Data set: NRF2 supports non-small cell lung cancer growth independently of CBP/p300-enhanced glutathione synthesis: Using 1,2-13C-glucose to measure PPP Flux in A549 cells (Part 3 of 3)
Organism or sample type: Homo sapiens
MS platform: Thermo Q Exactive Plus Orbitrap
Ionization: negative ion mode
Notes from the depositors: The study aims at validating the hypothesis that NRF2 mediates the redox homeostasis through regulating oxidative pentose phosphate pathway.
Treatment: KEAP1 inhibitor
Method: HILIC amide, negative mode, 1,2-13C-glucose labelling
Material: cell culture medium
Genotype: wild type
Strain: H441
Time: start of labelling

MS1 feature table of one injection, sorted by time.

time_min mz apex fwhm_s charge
5.32 61.971 1.6e5 2 -
5.32 68.013 4.1e5 1 -
5.32 372.319 6.8e4 2 -
5.33 391.908 1.9e5 49 -
5.33 136.050 1.0e5 4 -
5.33 61.972 1.4e5 2 -
5.34 106.040 1.0e6 1 -
5.34 125.899 1.6e5 3 -
5.35 249.100 7.6e4 7 -
5.35 116.923 7.1e4 12 -
5.35 155.007 9.7e4 12 -
5.36 135.944 8.5e5 4 -
5.36 184.937 9.7e4 23 -
5.37 217.011 1.4e5 6 -
5.37 279.997 7.7e4 46 -
5.38 142.015 2.1e5 6 -
5.38 125.899 1.7e5 3 -
5.38 392.908 6.6e4 59 -
5.39 252.924 7.3e4 5 -
5.39 139.937 7.1e4 36 -
5.40 136.990 4.1e5 82 -
5.40 116.933 3.3e5 7 -
5.42 155.007 8.1e4 8 -
5.42 306.251 7.1e4 3 -
5.42 331.032 8.1e4 3 -
5.42 120.021 1.7e5 3 -
5.42 169.876 1.7e5 4 -
5.42 60.031 1.4e5 3 -
5.42 336.898 9.2e4 17 -
5.42 116.968 8.8e4 3 -
5.42 155.064 7.9e4 3 -
5.42 249.100 7.3e4 11 -
5.43 355.978 2.1e5 57 -
5.43 224.877 1.2e5 47 -
5.43 278.000 7.8e5 81 -
5.43 116.933 3.7e5 6 -
5.43 388.562 1.3e5 3 -
5.44 313.931 1.1e6 63 -
5.44 135.944 9.4e5 6 -
5.44 61.971 2.0e5 3 -
5.44 60.001 1.5e5 3 -
5.44 132.867 9.7e4 31 -
5.44 316.982 9.5e4 11 -
5.44 283.046 9.4e4 1 -
5.44 279.000 9.0e4 17 -
5.44 116.887 8.0e4 4 -
5.44 284.919 7.4e4 3 -
5.44 125.899 2.0e5 3 -
5.44 310.848 6.7e4 3 -
5.45 148.051 1.2e5 6 -
5.45 107.024 1.0e5 7 -
5.45 161.913 8.5e4 15 -
5.45 120.055 7.4e4 22 -
5.45 139.050 6.9e4 1 -
5.45 120.021 1.4e5 5 -
5.46 94.979 1.0e6 13 -
5.47 134.864 6.9e4 5 -
5.47 155.063 7.8e4 8 -
5.48 102.018 7.5e4 25 -
5.48 116.968 7.3e4 9 -
5.48 68.013 3.8e5 1 -
5.48 97.039 1.5e5 2 -
5.48 92.024 1.3e5 4 -
5.48 145.086 7.0e4 10 -
5.49 125.899 1.9e5 5 -
5.49 216.992 6.7e4 4 -
5.49 122.035 1.4e5 2 -
5.49 121.040 7.9e4 4 -
5.50 106.040 1.2e6 2 -
5.50 135.944 8.5e5 2 -
5.50 129.055 4.2e5 25 -
5.50 109.039 3.4e5 2 -
5.50 124.050 1.3e5 4 -
5.50 118.040 7.2e4 5 -
5.51 306.251 6.8e4 2 -
5.51 132.056 1.1e5 3 -
5.52 217.011 1.3e5 5 -
5.52 107.035 1.2e5 7 -
5.52 134.035 1.1e5 6 -
5.52 163.062 8.9e4 6 -
5.52 376.734 8.2e4 3 -
5.53 327.086 1.1e5 38 -
5.53 137.026 6.9e4 5 -
5.54 116.933 3.1e5 2 -
5.55 169.877 1.8e5 10 -
5.55 155.007 8.6e4 13 -
5.55 135.944 8.4e5 4 -
5.55 125.899 1.9e5 3 -
5.55 164.512 6.7e4 7 -
5.55 116.933 3.4e5 2 -
5.57 106.040 1.2e6 2 1
5.57 132.056 1.0e5 5 -
5.57 163.062 1.0e5 2 -
5.57 108.019 9.2e4 2 -
5.57 61.971 2.0e5 4 -
5.57 125.899 1.7e5 2 -
5.57 120.021 1.5e5 4 -
5.59 116.933 3.5e5 2 -
5.59 130.040 7.4e4 3 -
5.60 125.899 2.0e5 2 -
5.61 119.024 6.8e4 10 -
5.62 155.064 7.4e4 4 -
5.62 116.969 7.1e4 4 -
5.63 116.933 3.2e5 2 -
5.63 125.899 2.0e5 1 -
5.63 169.876 1.4e5 2 -
5.63 107.024 9.3e4 5 -
5.63 94.979 9.9e5 3 -
5.63 125.899 1.7e5 2 -
5.66 217.011 1.0e5 2 -
5.67 94.979 8.2e5 2 -
5.67 60.019 1.7e5 1 -
5.67 288.040 6.8e4 11 -
5.67 107.035 9.4e4 4 -
5.68 388.561 8.5e4 2 -
5.69 116.933 3.1e5 3 -
5.69 125.899 1.8e5 3 -
5.70 135.944 7.2e5 3 -
5.70 68.013 3.8e5 3 -
5.70 136.050 1.3e5 2 -
5.70 155.007 8.9e4 6 -
5.70 106.040 9.0e5 5 -
5.70 169.876 1.7e5 6 -
5.70 248.987 8.4e4 47 -
5.71 154.938 8.1e4 3 -
5.71 116.933 3.4e5 2 -
5.71 217.011 1.1e5 5 -
5.71 216.992 7.3e4 10 -
5.73 456.995 1.1e5 50 -
5.73 388.812 7.0e4 11 -
5.74 155.063 7.9e4 9 -
5.74 65.013 1.2e6 2 -
5.74 120.021 1.2e5 3 -
5.75 125.899 2.0e5 3 -
5.75 328.070 1.2e5 14 -
5.76 68.013 4.2e5 1 -
5.76 121.039 7.0e4 1 -
5.76 107.035 6.8e4 2 -
5.77 116.933 3.3e5 3 -
5.77 125.899 2.2e5 3 -
5.78 217.011 1.1e5 4 -
5.79 155.007 9.1e4 3 -
5.79 169.876 1.5e5 8 -
5.79 137.026 6.8e4 13 -
5.80 106.040 7.9e5 6 -
5.80 124.050 1.1e5 6 -
5.80 95.024 1.7e5 5 -
5.80 136.050 1.3e5 5 -
5.80 155.063 7.2e4 3 -
5.83 61.020 1.2e5 3 -
5.84 115.039 4.8e5 15 -
5.84 68.013 3.5e5 5 -
5.84 155.007 7.8e4 1 -
5.85 94.979 9.6e5 9 -
5.86 125.899 2.2e5 4 -
5.87 116.933 3.8e5 13 -
5.87 125.899 2.3e5 3 -
5.87 155.063 8.4e4 6 -
5.88 218.998 9.2e4 3 -
5.91 65.013 1.1e6 3 -
5.91 109.039 3.2e5 5 -
5.92 169.876 1.3e5 3 -
5.92 125.899 2.5e5 3 -
5.93 173.103 2.3e5 19 -
5.93 217.011 9.9e4 2 -
5.93 159.938 1.1e5 16 -
5.93 106.040 7.9e5 2 1
5.93 92.024 1.2e5 5 -
5.93 122.035 1.1e5 2 -
5.93 125.034 9.7e4 6 -
5.93 107.024 9.1e4 3 -
5.93 134.035 7.7e4 2 -
5.94 68.013 4.2e5 2 -
5.94 496.160 7.5e4 15 -
5.94 127.050 7.1e4 5 -
5.94 155.062 6.9e4 3 -
5.95 136.050 9.7e4 5 -
5.95 148.050 8.2e4 5 -
5.95 242.103 6.7e4 6 -
5.96 65.013 9.5e5 3 -
5.96 469.160 1.2e5 17 -
5.97 125.899 2.2e5 2 -
5.97 169.876 1.5e5 3 -
5.98 369.097 1.1e5 37 -
5.99 123.901 7.4e5 104 -
6.01 217.011 1.1e5 7 -
6.01 125.899 2.3e5 3 -
6.01 154.996 7.3e4 3 -
6.02 155.063 8.7e4 5 -
6.02 155.007 8.6e4 5 -
6.03 125.899 2.0e5 2 -
6.03 155.007 8.5e4 3 -
6.04 65.013 1.0e6 7 -
6.04 68.013 4.6e5 2 -
6.04 169.876 1.5e5 35 -
6.05 135.944 6.4e5 7 -
6.05 116.933 4.2e5 4 -
6.05 107.024 9.5e4 2 -
6.05 94.979 1.1e6 2 -
6.06 60.019 2.1e5 2 -
6.06 125.899 2.0e5 4 -
6.06 217.011 1.1e5 3 -
6.07 384.389 7.0e4 3 -
6.07 155.063 6.8e4 4 -
6.08 60.031 1.1e5 3 -
6.09 135.944 8.8e5 3 -
6.09 116.933 3.9e5 3 -
6.09 60.001 1.4e5 7 -
6.09 305.023 9.0e4 5 -
6.10 94.979 9.5e5 1 -
6.10 102.018 1.2e5 4 -
6.10 154.938 8.8e4 6 -
6.11 94.979 9.6e5 4 -
6.12 105.954 7.9e4 4 -
6.12 282.795 7.1e4 3 -
6.12 155.008 7.0e4 3 -
6.12 125.034 9.6e4 3 -
6.13 106.040 6.2e5 2 -
6.13 98.023 4.4e5 12 -
6.13 109.039 2.9e5 5 -
6.13 122.035 1.6e5 2 -
6.13 92.024 1.3e5 5 -
6.13 137.034 1.2e5 6 -
6.13 99.019 1.0e5 8 -
6.13 113.034 8.3e4 7 -
6.13 116.034 7.9e4 10 -
6.13 108.019 6.8e4 4 -
6.14 125.899 2.0e5 5 -
6.14 148.051 8.3e4 4 -
6.15 135.944 1.1e6 4 -
6.15 134.035 1.0e5 4 -
6.15 384.389 8.5e4 3 -
6.15 116.968 7.9e4 6 -
6.15 107.035 6.8e4 12 -
6.15 116.933 3.6e5 3 -
6.15 217.011 1.3e5 6 -
6.15 217.012 1.0e5 4 -
6.15 155.063 8.9e4 6 -
6.16 155.007 8.8e4 8 -
6.16 87.019 6.8e4 10 -
6.17 137.026 8.4e4 8 -
6.17 124.050 1.0e5 2 -
6.18 116.933 3.9e5 2 -
6.19 328.046 8.8e4 21 -
6.19 94.979 1.1e6 4 -
6.19 154.938 8.7e4 4 -
6.19 95.951 3.1e5 40 -
6.19 125.899 2.4e5 2 -
6.19 243.368 7.7e4 10 -
6.20 116.886 8.6e4 4 -
6.21 383.066 1.7e5 2 -
6.21 68.013 2.9e5 2 -
6.21 125.899 1.7e5 2 -
6.22 94.979 1.1e6 2 -
6.22 106.040 7.5e5 2 -
6.22 117.018 2.6e5 5 -
6.22 122.035 1.3e5 1 -
6.22 148.051 8.7e4 2 -
6.22 124.050 8.1e4 4 -
6.22 94.029 7.6e4 20 -
6.22 121.039 6.8e4 4 -
6.22 388.562 6.9e4 2 -
6.23 94.979 1.1e6 1 -
6.23 228.004 6.7e4 18 -
6.23 135.944 1.2e6 1 -
6.23 116.933 4.2e5 3 -
6.23 112.954 3.0e5 35 -
6.23 125.899 2.2e5 2 -
6.23 217.011 1.4e5 3 -
6.23 365.556 1.3e5 24 -
6.23 155.063 1.0e5 8 -
6.24 511.090 8.9e4 12 -
6.25 325.184 1.3e5 16 -
6.25 384.724 7.7e4 15 -
6.25 137.026 7.8e4 3 -
6.25 288.040 6.7e4 16 -
6.26 65.013 8.1e5 7 -
6.27 68.013 4.4e5 1 -
6.27 116.933 4.1e5 2 -
6.27 125.899 2.3e5 5 -
6.27 154.940 7.4e4 2 -
6.28 146.907 9.3e4 8 -
6.28 173.030 7.2e4 7 -
6.28 248.986 6.8e4 3 -
6.28 135.944 1.2e6 3 -
6.28 116.933 4.1e5 2 -
6.29 386.669 8.3e4 1 -
6.29 94.979 1.2e6 6 -
6.29 99.924 1.4e5 20 -
6.29 217.011 1.2e5 2 -
6.29 137.026 9.6e4 7 -
6.29 116.968 9.3e4 8 -
6.30 243.033 1.6e5 13 -
6.30 216.992 7.7e4 5 -
6.30 410.083 7.4e4 10 -
6.30 106.040 4.1e5 2 -
6.31 511.425 8.0e4 8 -
6.32 120.021 1.6e5 3 -
6.32 155.007 1.0e5 12 -
6.32 364.562 7.2e4 6 -
6.32 329.030 1.7e5 40 -
6.33 116.933 4.2e5 3 -
6.33 248.986 7.7e4 4 -
6.33 383.317 1.6e5 5 -
6.33 76.969 1.1e5 8 -
6.34 125.899 2.2e5 2 -
6.34 164.512 1.0e5 4 -
6.34 116.886 9.8e4 7 -
6.34 248.988 7.5e4 2 -
6.35 95.980 7.4e4 13 -
6.35 217.011 1.3e5 2 -
6.36 125.899 2.1e5 3 -
6.37 131.034 7.3e4 25 -
6.37 116.933 4.2e5 2 -
6.37 120.021 1.3e5 2 -
6.38 383.567 9.8e4 2 -
6.39 109.039 2.7e5 1 -
6.39 106.040 4.2e5 2 -
6.39 116.923 8.6e4 20 -
6.41 116.933 4.4e5 2 -
6.41 125.899 2.1e5 4 -
6.41 217.011 1.2e5 2 -
6.41 342.925 6.9e4 13 -
6.42 155.007 1.1e5 5 -
6.42 511.425 8.0e4 1 -
6.43 116.933 3.9e5 2 -
6.43 94.979 1.2e6 5 -
6.43 365.054 2.7e5 22 -
6.44 234.958 6.8e4 6 -
6.44 68.013 3.1e5 1 -
6.44 120.021 1.2e5 2 -
6.44 102.018 8.2e4 3 -
6.45 172.964 7.1e4 2 -
6.45 383.568 9.8e4 2 -
6.45 154.940 8.2e4 2 -
6.45 116.887 7.2e4 2 -
6.45 175.060 6.8e4 7 -
6.46 60.019 1.9e5 2 -
6.46 172.949 6.7e4 6 -
6.46 135.944 1.2e6 1 -
6.47 173.031 6.8e4 7 -
6.47 377.396 2.3e5 35 -
6.47 60.031 1.5e5 7 -
6.47 217.011 1.3e5 5 -
6.47 155.063 1.0e5 7 -
6.47 116.968 9.3e4 7 -
6.47 116.933 4.1e5 2 -
6.47 99.924 1.4e5 15 -
6.47 238.950 7.1e4 19 -
6.48 243.368 9.2e4 3 -
6.48 335.902 6.8e4 3 -
6.49 118.926 3.7e5 29 -
6.49 125.899 2.3e5 8 -
6.49 155.007 1.0e5 4 -
6.49 248.989 6.7e4 7 -
6.50 116.933 3.8e5 1 -
6.50 60.014 8.7e4 3 -
6.50 246.937 6.8e4 23 -
6.50 121.029 3.6e5 1 -
6.50 61.971 2.3e5 4 -
6.51 248.986 6.9e4 45 -
6.51 94.979 1.2e6 4 -
6.51 216.991 6.9e4 10 -
6.51 172.883 6.7e4 6 -
6.52 142.016 1.5e5 12 -
6.52 377.731 1.0e5 2 -
6.52 250.361 7.8e4 3 -
6.52 217.011 1.2e5 3 -
6.52 155.007 8.8e4 3 -
6.53 116.933 3.6e5 2 -
6.54 137.026 8.8e4 12 -
6.54 155.063 1.0e5 4 -
6.54 288.040 9.2e4 4 -
6.54 116.968 1.0e5 9 -
6.54 173.031 7.3e4 5 -
6.54 143.990 6.7e4 24 -
6.54 116.924 6.7e4 2 -
6.55 116.933 3.9e5 1 -
6.55 154.994 1.3e5 125 -
6.55 282.795 7.2e4 4 -
6.56 94.979 1.2e6 3 1
6.56 125.899 2.1e5 2 -
6.57 217.011 1.3e5 4 -
6.58 116.933 3.9e5 6 -
6.58 282.545 1.5e5 1 -
6.58 116.923 8.8e4 10 -
6.58 154.940 8.4e4 2 -
6.58 164.011 3.3e5 58 -
6.58 173.030 7.1e4 7 -
6.60 125.899 1.9e5 3 -
6.60 155.063 9.8e4 5 -
6.61 137.026 7.0e4 4 -
6.61 116.924 6.8e4 3 -
6.62 116.923 9.0e4 6 -
6.62 136.891 8.8e4 4 -
6.62 511.090 7.5e4 4 -
6.65 377.062 2.8e5 44 -
6.65 172.965 7.4e4 7 -
6.65 288.040 6.9e4 4 -
6.65 125.899 1.9e5 3 -
